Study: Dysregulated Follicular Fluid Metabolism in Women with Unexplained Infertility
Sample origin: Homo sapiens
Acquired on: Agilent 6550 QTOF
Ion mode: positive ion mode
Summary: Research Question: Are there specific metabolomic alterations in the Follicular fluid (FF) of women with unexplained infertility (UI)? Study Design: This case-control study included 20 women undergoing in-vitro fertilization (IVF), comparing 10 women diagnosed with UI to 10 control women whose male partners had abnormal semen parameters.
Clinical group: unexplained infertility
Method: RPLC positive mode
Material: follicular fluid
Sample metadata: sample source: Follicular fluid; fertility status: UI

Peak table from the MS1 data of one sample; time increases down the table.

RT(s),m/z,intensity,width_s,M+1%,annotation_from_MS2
1001,609.2724,7.5e4,246,35,C33H41N2O9+
1001,585.2611,5.5e4,19,-,
1001,158.1509,2.5e4,52,11,
1001,311.1803,1.1e4,40,18,
1004,759.5652,2.7e5,20,-,
1004,811.6588,9.5e4,24,55,
1004,584.2551,6.2e4,20,-,
1004,787.6560,5.7e4,24,40,
1004,785.6423,5.4e4,24,-,
1004,475.2904,3.3e4,15,30,
1008,703.5669,1.8e5,20,36,
1008,783.5642,1.4e5,20,-,
1008,701.5497,2.4e4,24,46,
1008,731.5963,2.2e4,20,43,
1008,729.5806,1.1e4,20,50,
1008,757.6114,1.0e4,24,-,
1011,966.4609,2.9e4,18,43,
1011,964.4572,2.3e4,18,49,
1011,992.4787,1.9e4,24,48,
1011,990.4641,1.7e4,24,54,
1011,578.4094,1.2e4,22,35,
1011,988.4567,1.1e4,24,54,
1016,496.3339,1.7e6,24,26,LPC 16:0; C24H50NO7P [M+H]+
1016,524.3650,6.6e5,22,28,
1016,520.3351,4.3e5,32,25,
1016,522.3488,3.2e5,24,24,
1016,544.3325,1.5e5,24,24,
1016,546.3471,1.0e5,24,26,
1016,568.3317,3.8e4,24,27,
1016,730.2562,3.2e4,16,32,
1016,550.3779,2.1e4,22,33,
1016,510.3483,2.1e4,24,28,
1016,613.2495,1.8e4,16,43,
1016,570.3461,1.7e4,24,36,
1016,478.3216,1.4e4,24,29,
1016,480.3374,1.2e4,24,26,
1016,508.3683,1.2e4,24,30,
1016,184.0702,1.1e4,32,-,
1016,482.3529,1.1e4,24,25,
1020,702.2303,7.2e4,20,26,
